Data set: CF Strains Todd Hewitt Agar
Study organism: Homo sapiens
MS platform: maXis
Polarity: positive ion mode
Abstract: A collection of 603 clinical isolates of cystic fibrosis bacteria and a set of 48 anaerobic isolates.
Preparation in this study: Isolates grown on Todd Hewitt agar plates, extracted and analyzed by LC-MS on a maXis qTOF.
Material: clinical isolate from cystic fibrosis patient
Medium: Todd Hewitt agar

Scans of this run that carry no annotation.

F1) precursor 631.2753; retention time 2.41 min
{"data": [[102.0718, 175], [131.1062, 160], [166.0520, 184], [188.1364, 162], [199.1076, 386], [219.1400, 152], [257.1401, 158], [263.0552, 164], [263.1064, 999], [264.1055, 196], [302.0928, 149], [392.1499, 173], [566.3745, 149], [631.2823, 553]]}

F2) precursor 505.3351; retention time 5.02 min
{"data": [[116.0734, 180], [117.0722, 194], [129.1027, 117], [155.0927, 120], [169.1871, 117], [197.1276, 122], [212.0705, 135], [243.1751, 119], [262.8070, 127], [275.0969, 131], [328.1181, 122], [332.8970, 122], [378.7220, 147], [505.3360, 999]]}

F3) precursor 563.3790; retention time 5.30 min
{"data": [[133.1216, 103], [144.0459, 114], [167.0248, 119], [181.1060, 114], [217.0675, 105], [227.0948, 102], [229.1516, 122], [278.1025, 110], [301.9860, 117], [338.6527, 136], [361.1960, 105], [371.0514, 133], [546.3539, 110], [563.3758, 999]]}

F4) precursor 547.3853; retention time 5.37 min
{"data": [[110.0744, 86], [110.9805, 104], [135.1187, 107], [166.0614, 84], [251.1496, 420], [251.1945, 93], [252.1517, 136], [320.1381, 103], [406.3033, 129], [416.3534, 101], [438.7204, 85], [474.3677, 110], [529.3682, 137], [547.3861, 999]]}

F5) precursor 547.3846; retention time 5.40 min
{"data": [[84.0805, 58], [110.0758, 68], [135.1190, 63], [140.0724, 63], [153.1317, 64], [166.0575, 62], [215.1065, 67], [251.1499, 266], [252.1557, 59], [319.0722, 64], [337.9504, 59], [394.9313, 62], [400.9193, 61], [547.3856, 999]]}

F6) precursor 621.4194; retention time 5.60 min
{"data": [[113.9956, 147], [178.7968, 128], [187.0667, 173], [191.0986, 126], [192.0286, 128], [251.1258, 168], [262.9105, 128], [266.7830, 121], [277.1653, 155], [331.1624, 134], [348.0236, 136], [447.1895, 132], [519.5867, 307], [621.4201, 999]]}

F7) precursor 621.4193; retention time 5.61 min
{"data": [[89.0629, 122], [157.1279, 137], [217.1817, 156], [219.1372, 126], [281.9746, 126], [343.0053, 126], [393.9919, 120], [420.3264, 120], [422.9920, 137], [461.1266, 139], [508.0911, 122], [549.0010, 124], [619.2104, 129], [621.4178, 999]]}

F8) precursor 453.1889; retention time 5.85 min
{"data": [[106.0715, 151], [107.0862, 143], [111.0454, 153], [120.0811, 126], [123.0840, 141], [147.1013, 119], [202.1072, 121], [229.1512, 126], [250.0396, 196], [265.9421, 128], [290.1782, 143], [298.8673, 128], [331.0315, 124], [453.1863, 999]]}

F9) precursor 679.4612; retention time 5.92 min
{"data": [[77.9113, 140], [151.9803, 116], [175.0341, 122], [216.0904, 126], [235.1151, 116], [314.1557, 120], [331.7086, 132], [335.1790, 116], [362.0617, 112], [380.2481, 118], [471.0145, 118], [525.6306, 134], [535.0290, 116], [679.4631, 999]]}

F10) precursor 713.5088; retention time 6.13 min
{"data": [[121.1072, 32], [183.0103, 33], [189.2315, 35], [239.9896, 32], [282.2814, 202], [283.2825, 122], [297.2870, 54], [298.2963, 33], [299.3065, 999], [300.3084, 226], [301.3106, 71], [437.1922, 65], [575.5040, 38], [577.5172, 36]]}

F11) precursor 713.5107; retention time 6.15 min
{"data": [[82.9288, 35], [102.9735, 36], [166.0421, 37], [282.2796, 214], [297.2925, 38], [299.2146, 38], [299.3049, 999], [300.3083, 242], [301.3112, 52], [428.1136, 34], [437.1907, 46], [438.2027, 43], [482.2196, 38], [576.5059, 43]]}

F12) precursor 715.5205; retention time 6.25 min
{"data": [[169.0448, 205], [175.1575, 196], [178.9638, 214], [282.2795, 343], [291.2254, 205], [299.3049, 999], [300.3091, 179], [339.2943, 182], [427.2993, 234], [437.1939, 193], [573.5097, 220], [575.5020, 469], [577.5182, 677], [593.2646, 270]]}

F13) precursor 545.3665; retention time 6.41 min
{"data": [[123.1127, 93], [244.9049, 115], [266.1693, 105], [303.9476, 126], [358.1683, 107], [361.1806, 107], [380.1509, 116], [395.0379, 103], [432.2615, 95], [444.0456, 115], [445.0306, 100], [471.0486, 107], [473.2386, 107], [545.3685, 999]]}

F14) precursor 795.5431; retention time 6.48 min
{"data": [[115.0762, 85], [147.0387, 93], [149.0147, 82], [379.1128, 112], [380.9071, 98], [477.2690, 88], [521.1776, 83], [541.1477, 96], [551.2292, 90], [593.1536, 82], [595.3440, 93], [701.3182, 103], [793.4456, 90], [795.5422, 999]]}

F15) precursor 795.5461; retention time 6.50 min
{"data": [[117.0982, 139], [131.0016, 125], [197.0496, 127], [219.1018, 127], [333.0060, 117], [338.2357, 115], [424.0392, 111], [514.1042, 131], [527.1126, 111], [540.2651, 127], [660.9436, 119], [681.2383, 117], [683.8819, 127], [795.5427, 999]]}

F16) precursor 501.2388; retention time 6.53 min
{"data": [[161.9590, 83], [222.1523, 86], [317.1453, 471], [318.1458, 114], [318.7000, 89], [319.1450, 103], [335.1537, 999], [335.2136, 98], [336.1559, 250], [353.1636, 701], [354.1712, 109], [355.1692, 131], [409.1911, 628], [410.1934, 150]]}

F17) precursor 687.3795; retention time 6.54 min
{"data": [[123.1218, 33], [309.1795, 32], [317.1458, 54], [335.1566, 199], [336.1572, 57], [353.1635, 168], [354.1714, 57], [408.9323, 32], [409.1908, 999], [410.1947, 267], [411.1883, 58], [413.2648, 32], [549.4886, 88], [595.3323, 41]]}

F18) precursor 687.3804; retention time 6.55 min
{"data": [[317.1421, 106], [318.1508, 56], [324.1635, 40], [325.6577, 34], [335.1549, 133], [336.1652, 34], [337.1546, 40], [353.1650, 184], [371.1817, 47], [397.7179, 38], [409.1904, 999], [410.1937, 236], [549.4859, 68], [595.3320, 109]]}

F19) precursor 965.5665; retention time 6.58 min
{"data": [[102.0659, 146], [192.0754, 146], [233.1078, 132], [245.1168, 137], [326.7636, 146], [409.1906, 999], [409.2860, 130], [410.1902, 390], [681.2961, 132], [688.1104, 163], [691.0023, 125], [693.0156, 132], [726.9934, 144], [950.4648, 149]]}

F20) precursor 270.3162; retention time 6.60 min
{"data": [[57.0704, 118], [74.9501, 100], [100.9883, 91], [131.0017, 114], [146.9738, 100], [156.1765, 126], [157.1729, 106], [158.1918, 548], [159.0681, 240], [172.0871, 148], [177.0202, 91], [184.0743, 197], [197.1307, 106], [270.3156, 999]]}

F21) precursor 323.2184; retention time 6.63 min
{"data": [[93.0348, 94], [93.0710, 103], [97.0695, 103], [107.0907, 103], [111.0459, 206], [112.1395, 132], [125.0598, 203], [153.1268, 99], [162.1004, 106], [181.1233, 129], [191.1052, 290], [209.1178, 999], [210.1160, 112], [237.1115, 215]]}

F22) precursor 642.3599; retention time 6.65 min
{"data": [[81.0336, 156], [113.1206, 164], [140.0741, 245], [149.0171, 164], [188.0895, 173], [294.0686, 224], [331.1859, 388], [332.1923, 277], [339.2911, 999], [340.2966, 219], [341.2951, 221], [348.1936, 173], [422.8568, 166], [540.2966, 171]]}

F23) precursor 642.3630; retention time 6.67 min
{"data": [[85.0330, 38], [152.0717, 59], [169.0322, 37], [170.0797, 51], [331.1882, 999], [331.2350, 60], [332.1917, 315], [332.2350, 46], [333.1977, 56], [339.2886, 234], [339.3300, 36], [558.3182, 57], [560.3500, 42], [606.3427, 36]]}

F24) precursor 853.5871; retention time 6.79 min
{"data": [[282.1185, 90], [304.1423, 92], [378.9897, 96], [386.6676, 105], [450.2239, 90], [499.2848, 96], [523.2092, 101], [666.9991, 94], [728.4416, 107], [736.5226, 100], [751.3954, 90], [812.1127, 103], [814.4541, 100], [853.5881, 999]]}

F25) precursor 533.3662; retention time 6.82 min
{"data": [[57.9553, 132], [110.1028, 138], [119.0465, 126], [127.0344, 124], [133.0619, 126], [144.0864, 126], [179.0305, 126], [193.9200, 140], [202.1074, 124], [289.1566, 183], [299.0291, 126], [461.2012, 158], [504.3116, 155], [533.3671, 999]]}

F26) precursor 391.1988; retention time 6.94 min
{"data": [[86.1011, 513], [98.9757, 621], [133.1167, 533], [137.1328, 479], [175.0626, 459], [185.0124, 999], [227.0882, 702], [263.0409, 500], [281.1201, 459], [287.1193, 479], [332.1951, 452], [354.6924, 554], [355.2123, 594], [389.2493, 648]]}

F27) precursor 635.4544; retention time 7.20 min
{"data": [[133.0272, 103], [143.0975, 113], [179.9359, 95], [242.2771, 107], [319.1925, 566], [321.2369, 165], [335.2291, 134], [337.2041, 776], [338.2115, 232], [355.2167, 999], [356.2238, 189], [365.1264, 150], [373.2212, 110], [633.4924, 103]]}

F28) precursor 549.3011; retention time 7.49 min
{"data": [[104.9945, 344], [172.9832, 188], [215.1035, 274], [249.1257, 170], [252.1123, 175], [268.1252, 164], [329.9546, 170], [340.1648, 167], [379.1723, 999], [380.1710, 253], [381.1762, 196], [391.0690, 190], [487.1956, 167], [549.3089, 232]]}

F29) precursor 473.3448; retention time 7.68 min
{"data": [[62.8879, 99], [130.0542, 114], [162.1305, 79], [175.0362, 87], [187.0252, 81], [202.0503, 84], [244.1179, 81], [277.1841, 79], [288.0583, 87], [326.0046, 105], [362.1590, 81], [389.2346, 99], [453.7105, 100], [473.3458, 999]]}

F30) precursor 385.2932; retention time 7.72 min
{"data": [[93.0730, 80], [117.0745, 83], [118.8991, 65], [136.1617, 94], [154.9353, 89], [178.1618, 64], [200.9813, 67], [209.1194, 83], [210.9777, 90], [324.3273, 162], [325.3310, 121], [327.0721, 83], [348.2864, 63], [385.2929, 999]]}

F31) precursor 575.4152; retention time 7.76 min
{"data": [[109.0998, 109], [169.1382, 128], [172.0670, 106], [215.1214, 104], [255.1679, 109], [292.9928, 113], [295.1718, 107], [321.2423, 111], [422.7429, 113], [426.3638, 113], [486.1571, 114], [567.6960, 111], [573.3560, 123], [575.4114, 999]]}

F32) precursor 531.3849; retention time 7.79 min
{"data": [[147.0797, 117], [153.1292, 138], [194.1192, 123], [215.0248, 123], [221.0599, 123], [261.1371, 117], [321.2347, 198], [343.2296, 145], [365.0862, 132], [365.1925, 170], [402.2497, 115], [436.0059, 128], [474.2849, 119], [531.3861, 999]]}

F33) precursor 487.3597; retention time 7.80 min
{"data": [[102.0858, 126], [102.1019, 107], [114.0188, 127], [171.0851, 131], [177.0913, 105], [177.1124, 139], [197.0745, 105], [214.0202, 115], [226.8100, 100], [249.2355, 94], [317.8304, 122], [327.2253, 107], [398.8876, 103], [487.3604, 999]]}

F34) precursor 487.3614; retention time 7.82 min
{"data": [[79.0259, 81], [151.1506, 77], [188.0275, 78], [190.0391, 78], [202.0848, 92], [206.9746, 85], [218.1260, 90], [239.9188, 85], [268.1612, 83], [314.1661, 90], [371.1558, 95], [462.2755, 83], [484.4575, 83], [487.3602, 999]]}

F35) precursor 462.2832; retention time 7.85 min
{"data": [[112.0765, 139], [113.0615, 132], [126.9068, 143], [163.1091, 136], [181.1214, 273], [188.9637, 128], [193.1236, 134], [208.1363, 410], [226.1480, 178], [348.1494, 149], [350.1542, 257], [351.1640, 194], [402.2552, 350], [462.2838, 999]]}

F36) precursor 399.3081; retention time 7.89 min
{"data": [[84.0896, 123], [115.0548, 152], [132.9677, 132], [175.0338, 184], [207.1231, 139], [213.0760, 139], [226.0979, 134], [227.1004, 114], [236.9349, 123], [266.1560, 116], [286.0042, 128], [315.1672, 134], [397.2318, 134], [399.3071, 999]]}

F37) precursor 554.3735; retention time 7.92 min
{"data": [[101.1081, 196], [117.0938, 207], [175.1389, 284], [186.1270, 217], [215.1416, 204], [290.2146, 246], [291.2178, 233], [302.2555, 180], [357.1905, 270], [376.2494, 358], [389.2564, 286], [407.2731, 204], [505.3391, 347], [554.3673, 999]]}

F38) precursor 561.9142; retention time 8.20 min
{"data": [[108.0877, 872], [117.0921, 496], [155.1458, 388], [175.1329, 824], [204.1474, 460], [233.1744, 454], [237.1100, 388], [253.1870, 388], [311.1469, 509], [359.2680, 388], [479.3462, 757], [501.3278, 999], [502.3274, 715], [560.3228, 496]]}

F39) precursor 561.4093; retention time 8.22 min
{"data": [[87.0441, 414], [108.0889, 999], [117.0931, 528], [137.1076, 435], [175.1332, 464], [204.1522, 621], [273.1850, 685], [345.1885, 542], [363.2203, 421], [409.2136, 428], [444.2976, 421], [503.2323, 742], [516.3834, 435], [559.3871, 564]]}

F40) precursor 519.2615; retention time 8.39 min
{"data": [[130.0838, 110], [135.0065, 116], [166.1701, 128], [177.0912, 170], [182.8568, 107], [189.0891, 125], [199.1197, 107], [276.1693, 107], [307.1338, 103], [309.1158, 110], [347.1295, 116], [363.1735, 114], [391.9972, 116], [519.2618, 999]]}

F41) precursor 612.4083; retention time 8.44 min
{"data": [[117.0921, 112], [133.1078, 119], [145.0831, 117], [158.0987, 112], [186.1242, 116], [274.1976, 107], [311.1151, 107], [337.0959, 112], [353.2686, 169], [389.2591, 106], [447.2997, 153], [507.3339, 106], [552.3782, 135], [612.4046, 999]]}

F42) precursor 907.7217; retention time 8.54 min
{"data": [[117.0917, 162], [139.0790, 179], [162.0853, 162], [199.1031, 143], [265.2620, 153], [297.2339, 134], [422.3093, 136], [450.6722, 145], [465.3541, 999], [466.3571, 601], [577.5232, 205], [578.5147, 250], [679.4214, 217], [715.3547, 176]]}

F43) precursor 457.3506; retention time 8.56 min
{"data": [[124.1161, 68], [133.1054, 40], [143.1048, 51], [170.0647, 67], [179.0971, 64], [181.1700, 57], [184.8894, 44], [295.2301, 56], [359.2186, 54], [408.8390, 59], [413.2563, 42], [414.2632, 46], [418.1037, 51], [457.3501, 999]]}

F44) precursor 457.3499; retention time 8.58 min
{"data": [[96.0206, 61], [123.0378, 57], [145.0999, 65], [157.0955, 66], [176.0612, 66], [188.2047, 63], [217.1319, 58], [220.8591, 52], [232.0767, 68], [266.2700, 66], [295.1299, 56], [298.0468, 90], [440.2379, 50], [457.3523, 999]]}

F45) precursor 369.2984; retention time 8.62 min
{"data": [[76.0208, 112], [166.1626, 92], [169.1536, 124], [171.8063, 126], [183.1960, 88], [236.0609, 108], [238.2283, 108], [282.2918, 134], [292.7374, 106], [311.1608, 76], [324.3288, 156], [324.9942, 92], [325.3253, 182], [369.2973, 999]]}

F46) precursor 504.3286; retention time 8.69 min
{"data": [[121.0261, 98], [137.0607, 96], [181.1297, 101], [190.1265, 98], [195.0619, 88], [197.0818, 135], [208.1716, 112], [236.1295, 299], [276.1204, 87], [392.1996, 141], [439.2201, 91], [444.3068, 218], [486.5156, 92], [504.3293, 999]]}

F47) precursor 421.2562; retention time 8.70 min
{"data": [[81.0729, 285], [118.0896, 231], [125.0391, 255], [135.0461, 387], [153.0532, 217], [171.0668, 214], [171.1390, 999], [172.1414, 394], [181.1244, 235], [217.1989, 231], [278.1418, 228], [289.0211, 224], [365.2075, 224], [421.2579, 462]]}

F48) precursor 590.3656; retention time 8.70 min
{"data": [[175.0338, 103], [188.1417, 152], [223.0988, 176], [234.1478, 442], [242.2891, 101], [250.1653, 110], [262.1445, 162], [280.1543, 399], [418.2131, 109], [474.2767, 103], [478.2413, 174], [530.3415, 247], [531.3557, 173], [590.3638, 999]]}

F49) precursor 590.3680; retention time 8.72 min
{"data": [[148.1134, 94], [163.0739, 114], [216.1371, 92], [223.0967, 176], [234.1507, 254], [280.1554, 208], [322.1549, 101], [418.2229, 107], [459.3290, 118], [478.2367, 92], [530.3445, 223], [531.3510, 95], [534.3284, 97], [590.3652, 999]]}

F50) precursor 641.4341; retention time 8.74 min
{"data": [[117.0886, 285], [186.1287, 255], [215.1467, 269], [216.1459, 185], [219.1873, 171], [233.1723, 147], [247.1376, 183], [302.2106, 155], [331.7304, 190], [467.8445, 159], [582.2915, 143], [596.3053, 147], [627.7032, 140], [641.4389, 999]]}

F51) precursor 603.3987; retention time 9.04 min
{"data": [[223.1446, 142], [252.1258, 165], [269.1492, 137], [325.2092, 290], [361.2088, 185], [389.2138, 101], [409.2720, 96], [437.3310, 114], [491.2698, 205], [521.3943, 114], [522.3990, 96], [543.3794, 290], [544.3663, 154], [603.3987, 999]]}

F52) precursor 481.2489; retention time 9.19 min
{"data": [[135.1174, 106], [164.0704, 137], [165.0522, 160], [169.0707, 150], [210.9227, 127], [231.1024, 114], [243.2246, 141], [275.0894, 131], [303.1301, 114], [349.3257, 162], [442.9695, 150], [478.3257, 114], [478.9031, 143], [481.2484, 999]]}

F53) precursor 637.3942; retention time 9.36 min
{"data": [[193.1593, 129], [209.0798, 167], [211.0972, 999], [212.0981, 225], [271.1210, 187], [292.1563, 175], [297.1310, 140], [306.1687, 133], [371.1659, 164], [465.2520, 302], [577.3729, 167], [578.3635, 144], [635.3785, 293], [637.3911, 778]]}

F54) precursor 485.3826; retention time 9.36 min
{"data": [[132.1050, 86], [153.1120, 86], [176.0638, 90], [187.8748, 73], [202.8795, 77], [217.1024, 74], [221.1309, 84], [230.7943, 76], [283.2644, 72], [339.2965, 77], [391.2107, 69], [395.3066, 70], [413.3817, 103], [485.3797, 999]]}

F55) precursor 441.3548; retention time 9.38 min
{"data": [[95.0897, 120], [125.0213, 90], [149.1286, 101], [153.0553, 105], [153.0898, 95], [194.1025, 99], [205.0797, 101], [263.2323, 101], [265.2520, 105], [328.1898, 133], [341.1994, 118], [370.0902, 88], [421.3412, 86], [441.3574, 999]]}

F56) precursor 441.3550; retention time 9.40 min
{"data": [[97.0969, 79], [123.1193, 88], [133.1100, 83], [135.0112, 83], [162.0473, 87], [167.0375, 78], [176.0664, 57], [176.1376, 86], [265.2554, 56], [304.9743, 80], [384.1847, 57], [384.7772, 57], [439.3496, 55], [441.3545, 999]]}

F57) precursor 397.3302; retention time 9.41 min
{"data": [[109.1017, 232], [118.0703, 163], [158.1036, 168], [184.8165, 150], [208.7802, 128], [212.1371, 142], [215.0569, 147], [222.7894, 160], [330.8255, 118], [357.1494, 147], [379.1670, 131], [379.3102, 142], [395.3738, 134], [397.3293, 999]]}

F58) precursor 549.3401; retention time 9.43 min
{"data": [[183.0671, 457], [185.0827, 326], [202.8515, 243], [227.0910, 175], [280.9076, 168], [308.1444, 208], [376.1860, 337], [437.2104, 274], [439.2313, 463], [440.2292, 160], [489.3150, 201], [490.3186, 168], [491.3359, 247], [549.3425, 999]]}

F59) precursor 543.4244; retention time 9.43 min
{"data": [[109.0686, 106], [139.0740, 99], [156.0695, 193], [165.0613, 121], [183.0649, 190], [185.0799, 159], [195.1040, 140], [240.1223, 232], [279.1512, 129], [313.2193, 121], [370.2599, 238], [371.2583, 123], [434.2234, 112], [543.4230, 999]]}

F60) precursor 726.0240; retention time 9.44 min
{"data": [[117.0939, 85], [157.1040, 77], [175.1342, 77], [186.1232, 93], [215.1479, 55], [371.2413, 54], [563.3798, 79], [622.4352, 69], [685.4378, 999], [685.5218, 57], [686.4401, 611], [687.4422, 167], [723.4346, 75], [724.4413, 61]]}
